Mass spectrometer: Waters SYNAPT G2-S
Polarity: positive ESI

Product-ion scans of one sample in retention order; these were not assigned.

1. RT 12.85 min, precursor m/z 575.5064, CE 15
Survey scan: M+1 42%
   ProductMz          int
-------------------------
      67.055            7
     107.085            5
     108.089            6
     109.103            4
     121.103           11
     122.109            7
     124.120            7
     203.069            7
     229.110            5
     247.115            5
     247.242            5
     265.246            6
     275.232            6
     313.275            4
     319.266            7
     345.318            5
     399.204            4
     413.030            7
     480.244            5
     480.723            6
     515.969            5
     575.506          100

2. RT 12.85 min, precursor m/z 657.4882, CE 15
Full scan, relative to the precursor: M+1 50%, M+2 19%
   ProductMz          int
-------------------------
     175.110           10
     181.091           20
     185.101           12
     227.203           67
     230.136           14
     240.238           11
     276.204           10
     278.286           11
     280.302           11
     291.088           18
     391.272           10
     393.176           16
     395.313           12
     456.210           12
     458.762           11
     507.513           16
     512.186           12
     522.283           13
     591.632           12
     598.014           12
     648.550           11
     657.489          100

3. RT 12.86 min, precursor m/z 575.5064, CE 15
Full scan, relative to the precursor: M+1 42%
   ProductMz          int
-------------------------
      81.071           12
      91.055           15
      95.087           17
     109.101           13
     168.057           13
     179.182           10
     183.029           10
     184.075           11
     203.897           12
     232.181            9
     233.036           12
     245.225           21
     263.135           13
     293.218           14
     327.086            8
     336.845            9
     425.325           12
     436.950           13
     482.063            9
     535.192           12
     550.157            9
     575.503          100

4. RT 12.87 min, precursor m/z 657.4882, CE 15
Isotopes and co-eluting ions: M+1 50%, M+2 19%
   ProductMz          int
-------------------------
      75.026           16
      83.051           15
     105.071           22
     123.045           26
     152.105           26
     171.122           23
     201.092           19
     216.105           14
     223.064           20
     227.200           45
     227.206           39
     247.149           18
     259.238           16
     281.267           25
     381.304           22
     395.212           29
     397.289           25
     437.921           18
     496.191           22
     507.149           14
     639.601           18
     657.481          100

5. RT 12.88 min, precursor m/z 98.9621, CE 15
   ProductMz          int
-------------------------
      72.656           63
      90.811          100

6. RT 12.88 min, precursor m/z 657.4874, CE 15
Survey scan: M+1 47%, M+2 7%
   ProductMz          int
-------------------------
     183.119           12
     227.202          100
     339.291           14
     341.305           18
     347.147            7
     353.247            6
     383.246           14
     389.668            9
     416.190            8
     445.251           12
     478.803           13
     485.473            9
     522.092            7
     526.336           14
     579.770            6
     581.346           11
     590.195           20
     610.690           13
     618.965            9
     640.486            8
     643.562           11
     657.483           59

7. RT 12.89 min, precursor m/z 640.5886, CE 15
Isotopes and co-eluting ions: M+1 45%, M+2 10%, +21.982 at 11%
   ProductMz          int
-------------------------
     227.199            6
     255.234           26
     269.248            3
     279.293            5
     283.197            4
     283.264          100
     284.261            4
     284.270           14
     311.287            3
     311.299           13
     312.302            9
     359.251            3
     361.272            3
     388.408            4
     411.210            3
     464.680            3
     501.390            3
     514.440            3
     600.492           18
     601.483            4
     602.493            4
     640.591           50

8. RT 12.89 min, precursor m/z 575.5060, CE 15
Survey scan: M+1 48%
   ProductMz          int
-------------------------
      57.070            8
      67.055           17
      95.087           14
     107.085           10
     109.101           15
     121.102            7
     149.136            8
     163.151           16
     239.242            9
     263.237            7
     263.242            7
     271.159            8
     310.982            8
     310.990           13
     325.064           11
     375.191            9
     383.211           12
     386.749           11
     463.056            7
     514.454           11
     550.547           11
     575.504          100

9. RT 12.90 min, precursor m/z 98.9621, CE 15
   ProductMz          int
-------------------------
      99.076          100

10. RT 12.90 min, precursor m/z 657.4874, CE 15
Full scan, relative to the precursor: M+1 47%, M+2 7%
   ProductMz          int
-------------------------
     121.979           14
     133.101           11
     138.990           11
     175.024           13
     201.092           14
     208.020           22
     215.130           14
     227.201          100
     228.210           12
     278.289           13
     333.249           18
     405.944           11
     425.187           11
     483.255           18
     491.844           18
     581.023           13
     639.286           19
     641.448           13
     643.443           12
     643.538           14
     645.551           15
     657.485           83

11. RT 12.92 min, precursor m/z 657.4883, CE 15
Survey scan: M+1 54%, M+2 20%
   ProductMz          int
-------------------------
     173.140           17
     179.019            9
     184.790           14
     227.203           42
     228.202           11
     327.132            9
     329.251           10
     331.230            9
     338.275           15
     351.177            9
     383.281           11
     433.965           11
     460.285            9
     467.372           12
     482.132           11
     524.947           10
     575.038           10
     641.452           13
     641.531           10
     643.543           12
     650.316           11
     657.485          100

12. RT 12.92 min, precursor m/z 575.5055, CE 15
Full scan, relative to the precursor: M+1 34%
   ProductMz          int
-------------------------
      69.072            7
      79.053            4
      79.056            7
      94.074            6
     111.084            4
     135.115            4
     151.149            5
     162.055            5
     167.836            6
     173.132            4
     205.122            5
     212.135            4
     263.236            5
     263.243            5
     265.258            7
     314.862            4
     315.282            5
     323.053            7
     358.800            5
     392.260            4
     413.291            4
     575.502          100

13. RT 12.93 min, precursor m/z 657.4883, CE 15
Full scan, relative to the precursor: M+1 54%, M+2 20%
   ProductMz          int
-------------------------
      89.062           29
     175.111           12
     186.892           16
     197.084           38
     215.136           17
     227.202          100
     228.198           17
     228.205           21
     230.970           17
     284.296           10
     291.200           12
     293.169           10
     311.206           13
     369.227           11
     383.237           24
     383.286           36
     394.184           11
     468.376           16
     575.240           10
     620.563           14
     641.526           12
     643.337           42

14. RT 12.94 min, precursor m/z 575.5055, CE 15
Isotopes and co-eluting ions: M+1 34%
   ProductMz          int
-------------------------
      93.069            3
      95.090            3
     107.086            5
     109.103            4
     120.948            3
     123.120            6
     169.157            4
     175.034            4
     203.001            3
     205.022            3
     227.200            5
     228.101            4
     249.029            4
     288.046            3
     310.983            4
     313.269            3
     415.319            4
     436.952            3
     510.782            3
     530.371            3
     561.294            5
     575.509          100

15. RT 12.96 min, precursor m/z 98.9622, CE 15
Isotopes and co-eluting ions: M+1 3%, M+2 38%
   ProductMz          int
-------------------------
      99.068          100

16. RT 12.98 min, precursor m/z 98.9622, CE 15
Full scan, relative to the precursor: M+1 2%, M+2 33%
   ProductMz          int
-------------------------
      51.949           40
      82.364          100

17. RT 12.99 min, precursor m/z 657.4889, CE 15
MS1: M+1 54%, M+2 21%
   ProductMz          int
-------------------------
     185.072           25
     201.998           10
     215.156           10
     221.088           10
     227.164            8
     227.201           74
     228.206           17
     281.195            7
     313.245            8
     385.229            8
     398.307           13
     403.250           12
     434.001            7
     453.358           12
     481.450            9
     559.249            9
     574.907           10
     575.105            9
     610.532            9
     640.606            7
     643.552           17
     657.488          100

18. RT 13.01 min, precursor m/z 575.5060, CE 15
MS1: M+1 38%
   ProductMz          int
-------------------------
      84.089            6
      93.069            5
      97.102            6
     104.874            5
     105.073            5
     109.103           12
     111.119            5
     121.104            5
     156.028            7
     181.159            5
     183.050            6
     270.144            6
     286.250            6
     287.199            6
     329.805            9
     339.284            5
     362.137            5
     375.999            6
     412.278            5
     484.371            6
     558.455            5
     575.506          100

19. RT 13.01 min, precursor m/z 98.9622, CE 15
   ProductMz          int
-------------------------
      50.385           35
      56.318          100

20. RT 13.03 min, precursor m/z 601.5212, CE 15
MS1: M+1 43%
   ProductMz          int
-------------------------
      67.054            7
      81.070            5
      93.073            6
      95.088            7
     109.102            6
     135.118            5
     153.129            4
     183.179            4
     192.042            9
     193.161            4
     195.097            4
     218.995            4
     263.236            7
     263.242            8
     264.065           11
     264.271            5
     319.305            4
     341.093           16
     342.089            4
     509.335            4
     545.493            6
     601.521          100

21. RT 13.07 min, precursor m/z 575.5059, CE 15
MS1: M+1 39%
   ProductMz          int
-------------------------
      81.071            5
      83.088            5
      93.072           12
      95.084            7
      95.088           15
     109.101           11
     109.105            5
     161.131            7
     191.116            6
     215.030            5
     229.202            5
     232.027            5
     263.234            5
     265.254            5
     313.280           12
     346.231            5
     439.413            7
     453.173            8
     464.378            7
     508.214            6
     575.498           42
     575.508          100

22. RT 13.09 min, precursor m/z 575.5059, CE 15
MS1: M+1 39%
   ProductMz          int
-------------------------
      55.056            3
      79.055            3
      81.071            3
     109.101            5
     109.105            4
     121.103            3
     135.116            4
     175.148            3
     177.164            3
     242.118            3
     247.238            5
     252.125            3
     334.162            4
     359.877            4
     381.061            8
     385.141            3
     402.463            3
     429.298            4
     522.263            6
     532.874            3
     549.298            3
     575.505          100

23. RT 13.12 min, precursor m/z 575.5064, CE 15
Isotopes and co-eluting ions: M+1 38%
   ProductMz          int
-------------------------
      67.055            3
      81.068            4
      93.070            6
     105.072            5
     111.047            4
     111.117            4
     113.063            3
     121.103            4
     135.119            4
     226.079            4
     227.200            3
     245.231            3
     298.107            3
     307.048            3
     343.082            4
     387.696            3
     399.186            5
     481.056            3
     481.066            4
     481.807            4
     527.768            3
     575.502          100

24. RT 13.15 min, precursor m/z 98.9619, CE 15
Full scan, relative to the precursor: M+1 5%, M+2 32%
   ProductMz          int
-------------------------
      89.484          100

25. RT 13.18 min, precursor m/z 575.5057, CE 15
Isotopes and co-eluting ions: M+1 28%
   ProductMz          int
-------------------------
      69.068            6
      97.103            7
     105.068            8
     121.105            9
     136.938            5
     142.087            6
     149.133           12
     230.964            7
     247.242           12
     265.181            6
     289.037            9
     302.044            8
     338.069            8
     344.988            7
     347.954           11
     359.952            6
     430.770            6
     481.061            6
     539.312            6
     561.317            7
     569.889            6
     575.506          100

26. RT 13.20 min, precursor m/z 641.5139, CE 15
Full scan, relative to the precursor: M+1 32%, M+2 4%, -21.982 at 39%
   ProductMz          int
-------------------------
     120.997            5
     121.105            4
     171.139            4
     210.976            2
     283.263            2
     289.254            4
     311.299            3
     317.356            2
     359.255            3
     385.304            2
     507.670            2
     540.149            3
     543.664            2
     560.322            2
     594.306            3
     598.582            2
     600.484           10
     601.489            4
     602.489            5
     607.501            3
     639.315            3
     641.515          100

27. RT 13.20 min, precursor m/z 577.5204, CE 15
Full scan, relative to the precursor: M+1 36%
   ProductMz          int
-------------------------
      82.072            3
      95.086            6
     109.103            4
     132.080            3
     136.101            6
     137.135            4
     172.859            3
     180.152            9
     181.074            4
     207.030            7
     210.992            3
     227.023            4
     257.178            4
     265.250            3
     369.792            4
     375.843            3
     419.317            5
     421.049            3
     429.344            4
     478.127            3
     506.246            4
     577.525          100

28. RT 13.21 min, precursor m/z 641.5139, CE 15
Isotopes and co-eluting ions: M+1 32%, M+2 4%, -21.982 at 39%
   ProductMz          int
-------------------------
     119.062            3
     121.104            2
     137.010            2
     171.140            5
     280.894            5
     283.267            2
     284.266            7
     287.134            2
     312.295            3
     316.085            2
     325.174            2
     359.264            2
     389.260            3
     397.015            3
     465.236            2
     478.219            3
     491.462            2
     600.476            2
     600.491            4
     600.529            2
     601.493            8
     641.515          100

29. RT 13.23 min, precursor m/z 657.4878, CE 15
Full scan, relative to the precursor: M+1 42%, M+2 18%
   ProductMz          int
-------------------------
     133.104           14
     171.201           14
     227.198           14
     232.982           15
     269.252           11
     289.218           18
     293.211           12
     377.198           16
     391.963           17
     426.211           12
     450.191           14
     494.284           20
     496.449           14
     499.283           16
     521.486           32
     565.304           12
     570.154           12
     588.347           11
     598.234           14
     616.167           23
     643.065           18
     657.487          100

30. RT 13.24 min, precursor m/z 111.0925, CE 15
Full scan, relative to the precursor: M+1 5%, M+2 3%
   ProductMz          int
-------------------------
      97.066          100

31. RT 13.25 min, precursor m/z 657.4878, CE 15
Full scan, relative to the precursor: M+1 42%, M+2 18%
   ProductMz          int
-------------------------
      91.054           28
     101.061           17
     115.054           20
     136.072           25
     206.989           23
     207.048           18
     227.201           28
     227.206           70
     228.214           38
     229.209           26
     264.272           44
     274.148           16
     283.268           26
     295.296           26
     390.886           21
     402.375           25
     403.288           16
     411.786           19
     568.988           26
     642.455           27
     643.549           25
     657.487          100

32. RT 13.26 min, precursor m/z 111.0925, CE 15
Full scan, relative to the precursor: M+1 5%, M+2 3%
   ProductMz          int
-------------------------
      72.938           87
      95.061           70
      98.962           65
     100.960          100

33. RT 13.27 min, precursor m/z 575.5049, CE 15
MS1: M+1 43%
   ProductMz          int
-------------------------
      68.058            3
      79.055            4
      81.073            3
      85.103            3
      95.086            3
     101.057            3
     106.073            2
     109.100            3
     121.100            4
     163.153            3
     263.236            5
     265.257            4
     321.131            3
     365.178            3
     368.373            4
     420.404            3
     433.522            4
     473.054            4
     525.992            3
     552.159            4
     567.369            3
     575.506          100

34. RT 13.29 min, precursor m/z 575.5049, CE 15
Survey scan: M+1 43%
   ProductMz          int
-------------------------
      67.055            8
      97.100            6
     107.088            5
     109.103            4
     137.095            4
     163.111            6
     225.094            5
     239.237            4
     263.236            5
     265.255            5
     291.142            9
     301.251            6
     313.142            5
     333.925            5
     410.138            7
     452.456            6
     455.813            7
     478.730            5
     499.403            4
     500.377            5
     543.443            4
     575.506          100

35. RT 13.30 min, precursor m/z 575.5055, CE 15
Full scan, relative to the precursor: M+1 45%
   ProductMz          int
-------------------------
      67.054            6
      70.071            5
      81.068            6
      85.102            4
      95.085            7
     107.086            7
     119.085            4
     123.117            7
     135.116            4
     141.072            3
     159.115            6
     191.109            4
     264.038            3
     266.255            6
     283.054           10
     313.276            6
     361.752            7
     404.232            4
     413.273            5
     461.995            5
     557.331            5
     575.509          100

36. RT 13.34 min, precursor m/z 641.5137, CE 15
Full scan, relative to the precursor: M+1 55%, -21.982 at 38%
   ProductMz          int
-------------------------
     119.001            3
     128.079            3
     133.090            3
     137.014            2
     159.117            3
     212.140            3
     214.097            2
     227.205            5
     249.911            3
     264.268            2
     283.263            2
     363.296            3
     469.288            5
     490.112            2
     502.209            2
     515.920            2
     600.488           17
     601.471            2
     601.491           11
     612.388            2
     638.692            3
     641.516          100

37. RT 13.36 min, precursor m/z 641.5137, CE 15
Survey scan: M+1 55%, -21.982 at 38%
   ProductMz          int
-------------------------
      95.086            3
     118.997            2
     137.010            2
     165.165            3
     197.075            2
     227.201            2
     255.232            2
     259.120            2
     289.123            2
     303.236            2
     332.191            2
     339.281            2
     360.259            2
     465.313            2
     484.353            3
     515.547            2
     527.717            2
     600.484           21
     601.493           10
     602.485            2
     603.417            2
     641.515          100

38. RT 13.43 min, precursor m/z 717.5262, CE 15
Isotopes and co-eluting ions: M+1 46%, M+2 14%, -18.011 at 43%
   ProductMz          int
-------------------------
     109.100            9
     150.138           10
     216.838           10
     259.029            7
     349.202           10
     351.217           29
     353.230           22
     394.297            7
     394.666            7
     421.292           11
     423.315           11
     461.364            9
     463.338           12
     511.667           11
     577.453            7
     595.750            9
     601.520            8
     601.535            9
     606.188            9
     679.504            9
     687.974            8
     717.526          100

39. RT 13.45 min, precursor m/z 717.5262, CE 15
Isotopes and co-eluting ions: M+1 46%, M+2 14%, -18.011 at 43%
   ProductMz          int
-------------------------
     119.088            5
     133.104            4
     147.080            5
     196.100            4
     302.221            4
     321.152            4
     333.193            3
     349.202           11
     350.196            7
     351.222            6
     400.326            4
     421.296           10
     423.311            7
     463.929            5
     526.259            7
     530.772            4
     562.248            4
     601.516            4
     681.568            4
     699.217            4
     712.735            3
     717.523          100

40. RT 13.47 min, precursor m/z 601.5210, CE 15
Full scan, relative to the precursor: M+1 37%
   ProductMz          int
-------------------------
      95.087            3
      97.070            4
     105.069            3
     109.101            5
     121.081            3
     147.118            6
     149.136            7
     171.141            3
     221.226            3
     247.242           10
     263.240            6
     264.063            4
     338.290            3
     339.293            3
     341.094            3
     344.247            3
     349.278            4
     394.357            3
     431.875            4
     527.490            3
     545.490            4
     601.521          100

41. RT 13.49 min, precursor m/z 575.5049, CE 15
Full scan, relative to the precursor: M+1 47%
   ProductMz          int
-------------------------
      67.058            4
      69.069            8
      77.041            6
      81.071            9
      93.072            4
      97.101            5
     119.087            4
     121.100            5
     127.037            6
     137.136            4
     174.179            5
     264.272            4
     265.250            6
     299.222            6
     313.276            4
     419.684            4
     499.073            4
     504.445            5
     511.700            7
     515.347            4
     558.241            4
     575.506          100

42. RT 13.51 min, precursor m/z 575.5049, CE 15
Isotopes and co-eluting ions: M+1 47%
   ProductMz          int
-------------------------
      67.053            9
      69.071            4
      77.038            6
      83.088            4
      95.090            8
     107.085           10
     107.090            6
     109.103            5
     175.154            5
     177.092            4
     201.092            5
     251.052            5
     265.256            7
     299.232            4
     313.276            9
     405.170            4
     411.688            4
     475.264            9
     482.262            4
     534.136            4
     543.442            4
     575.508          100

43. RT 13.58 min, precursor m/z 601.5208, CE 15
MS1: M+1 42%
   ProductMz          int
-------------------------
      69.069            4
      95.087            5
     105.072            4
     119.087            3
     121.102            3
     123.118            5
     163.111            3
     192.043            3
     223.165            4
     245.225            3
     264.060            4
     264.066            5
     265.259            4
     282.278            3
     313.279            3
     341.091            3
     341.102            5
     349.314            3
     516.591            5
     545.497            5
     546.483            3
     601.521          100

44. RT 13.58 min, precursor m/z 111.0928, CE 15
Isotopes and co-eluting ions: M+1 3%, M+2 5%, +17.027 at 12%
   ProductMz          int
-------------------------
     110.071           97
     111.045          100
     111.180           43

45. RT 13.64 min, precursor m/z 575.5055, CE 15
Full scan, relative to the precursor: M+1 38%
   ProductMz          int
-------------------------
      67.054            3
      71.086            4
      81.071            7
      93.072            2
      95.085            5
      97.102            2
     109.102            6
     121.100            4
     121.105            6
     133.104            4
     149.138            2
     200.100            3
     245.229            7
     264.244            2
     281.052            3
     291.163            2
     428.129            3
     435.341            2
     479.777            4
     517.134            6
     523.811            4
     575.506          100

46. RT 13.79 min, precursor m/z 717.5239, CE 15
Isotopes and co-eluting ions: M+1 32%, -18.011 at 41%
   ProductMz          int
-------------------------
     131.087            3
     161.133            2
     164.987            2
     284.687            3
     293.800            4
     332.270            2
     336.247            2
     349.198            3
     351.205            3
     351.217            9
     367.334            2
     423.310            4
     444.384            2
     537.337            4
     567.530            2
     575.505            2
     601.517           10
     602.543            2
     635.238            2
     654.136            2
     683.801            2
     717.525          100

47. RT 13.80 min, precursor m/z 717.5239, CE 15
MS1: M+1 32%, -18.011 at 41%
   ProductMz          int
-------------------------
      96.002            4
     242.138            4
     312.120            7
     333.204            4
     347.201            5
     349.198            7
     351.221           14
     354.820            4
     421.297            6
     423.312            8
     435.287            4
     447.312            4
     463.823            5
     503.488            4
     588.347            5
     601.524           13
     604.762            4
     608.266            4
     611.694            4
     623.354            5
     706.045            4
     717.523          100

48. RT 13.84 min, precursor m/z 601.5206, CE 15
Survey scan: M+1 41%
   ProductMz          int
-------------------------
      95.087            5
      97.066            3
     119.087            3
     121.104            3
     135.115            4
     166.089            3
     175.145            3
     175.151            3
     177.172            3
     192.042            7
     217.122            4
     264.274            3
     276.204            3
     293.214            3
     341.094           10
     362.871            3
     388.085            3
     412.194            3
     433.364            3
     528.500            3
     571.292            4
     601.521          100

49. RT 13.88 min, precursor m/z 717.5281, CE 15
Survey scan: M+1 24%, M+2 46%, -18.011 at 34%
   ProductMz          int
-------------------------
      57.072            6
     109.118            4
     201.165            4
     320.338            7
     349.197            9
     353.226            5
     405.306            5
     421.299            7
     422.298            6
     423.312            5
     430.175            4
     439.347            4
     447.308            6
     456.202            5
     586.488            4
     595.356            4
     601.407            4
     601.524           12
     619.108            5
     649.128            4
     707.677            5
     717.524          100

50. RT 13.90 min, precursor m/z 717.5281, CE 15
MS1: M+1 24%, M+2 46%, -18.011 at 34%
   ProductMz          int
-------------------------
      70.076            3
     162.885            4
     331.185            3
     349.199           10
     351.209            3
     353.229            5
     380.167            6
     402.235            4
     421.292            7
     421.303            6
     423.311            6
     449.331            7
     463.348            5
     464.303            3
     464.314            3
     488.337            3
     515.977            4
     531.654            5
     578.521            3
     601.518           10
     614.503            4
     717.522          100

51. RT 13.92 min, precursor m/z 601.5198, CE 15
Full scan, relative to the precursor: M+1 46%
   ProductMz          int
-------------------------
      79.055           16
      93.070           13
      95.085           15
     121.102           13
     192.042           10
     219.803            7
     222.054            8
     245.229            9
     252.269            7
     263.238            8
     264.061            7
     264.072            8
     264.271           13
     265.254           11
     323.085           12
     339.289            7
     341.094            9
     443.423           11
     543.213            7
     545.498           10
     599.173            7
     601.517          100

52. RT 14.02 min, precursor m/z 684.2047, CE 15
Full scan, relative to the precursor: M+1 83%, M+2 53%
   ProductMz          int
-------------------------
      73.047           19
     147.066           17
     149.045            8
     207.034           25
     221.083            9
     267.001           15
     281.051           15
     283.049            8
     324.987            8
     341.020          100
     342.021           24
     343.015           13
     343.025            8
     355.073           30
     356.071           15
     357.071            9
     384.962            8
     400.991           13
     429.092           54
     430.091           23
     431.092            9
     684.206           17

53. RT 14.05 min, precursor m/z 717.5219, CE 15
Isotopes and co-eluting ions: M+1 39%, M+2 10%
   ProductMz          int
-------------------------
      67.056            2
      97.102            2
     150.119            2
     179.126            3
     193.196            2
     257.247            2
     263.236            2
     331.188            2
     349.194            5
     349.204            4
     353.238            3
     421.291            2
     421.302            6
     423.311            2
     424.318            3
     461.335            2
     480.346            2
     575.510            3
     591.346            3
     601.521            4
     711.186            2
     717.522          100

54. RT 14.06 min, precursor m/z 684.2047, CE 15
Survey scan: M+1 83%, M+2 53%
   ProductMz          int
-------------------------
     147.066           18
     207.031           14
     207.035           35
     208.034            9
     221.086           54
     251.970            8
     266.999           33
     267.007            9
     268.995            8
     281.051           12
     282.055           18
     324.987           15
     341.019          100
     342.021           44
     343.017           24
     355.070           52
     356.062            9
     400.990           13
     429.092           57
     430.098           18
     431.086           16
     684.205           43

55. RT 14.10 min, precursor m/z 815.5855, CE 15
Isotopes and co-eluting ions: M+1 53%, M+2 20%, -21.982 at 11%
   ProductMz          int
-------------------------
     109.102            3
     155.128            4
     184.071            3
     184.076            6
     189.093            3
     253.982            3
     296.068            3
     337.166            2
     356.180            2
     447.929            2
     495.365            2
     557.363            2
     576.515            3
     601.519            3
     620.607            3
     629.084            2
     637.922            3
     737.566            3
     755.329            3
     776.140            3
     800.365            2
     815.584          100

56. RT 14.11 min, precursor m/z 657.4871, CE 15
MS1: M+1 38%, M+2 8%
   ProductMz          int
-------------------------
     109.102           26
     115.075           28
     159.122           22
     182.929           18
     203.114           19
     227.196           43
     227.204           53
     281.095           17
     292.105           23
     292.301           30
     335.886           20
     342.312           23
     365.210           17
     418.060           17
     468.370           20
     471.416           17
     481.427           32
     514.247           24
     520.339           25
     591.171           17
     643.548           25
     657.485          100

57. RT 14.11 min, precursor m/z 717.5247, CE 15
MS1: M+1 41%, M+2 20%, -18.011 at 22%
   ProductMz          int
-------------------------
     150.978            2
     181.109            2
     186.098            2
     233.179            2
     237.112            3
     268.964            2
     320.208            3
     349.190            2
     349.201            5
     350.203            2
     420.914            2
     423.318            3
     449.327            4
     489.363            2
     580.938            2
     601.530           10
     622.476            3
     637.746            3
     654.114            2
     706.778            2
     709.406            2
     717.522          100

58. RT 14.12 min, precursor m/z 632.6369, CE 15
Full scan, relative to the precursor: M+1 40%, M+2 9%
   ProductMz          int
-------------------------
     137.131            2
     180.153            2
     252.272            7
     253.276            2
     261.127            3
     264.271          100
     265.272           22
     266.274            3
     282.280           15
     283.282            4
     284.284            2
     297.111            2
     337.272            3
     339.294            2
     368.385            3
     586.271            2
     591.280            2
     601.515            5
     602.628            3
     614.617            3
     615.616            2
     632.639           24

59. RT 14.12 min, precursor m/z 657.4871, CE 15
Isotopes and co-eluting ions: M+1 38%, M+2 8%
   ProductMz          int
-------------------------
     106.963           28
     185.096           12
     221.140            7
     227.201           19
     246.192            7
     263.128            8
     292.299           13
     329.205            9
     380.363           12
     398.303            9
     403.244           18
     438.153            7
     458.774           11
     491.142            9
     499.182           10
     596.027           13
     613.278           10
     623.429            7
     630.401            9
     632.649           13
     641.367           16
     657.489          100

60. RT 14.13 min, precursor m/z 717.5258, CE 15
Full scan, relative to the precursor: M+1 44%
   ProductMz          int
-------------------------
     173.134            2
     328.358            2
     332.188            2
     349.202            7
     349.210            3
     353.226            3
     367.390            2
     416.805            2
     421.293            3
     423.304            2
     423.314            2
     447.314            3
     449.324            2
     449.335            3
     589.482            3
     595.595            2
     601.518            8
     624.095            2
     638.302            2
     699.684            2
     703.652            2
     717.525          100
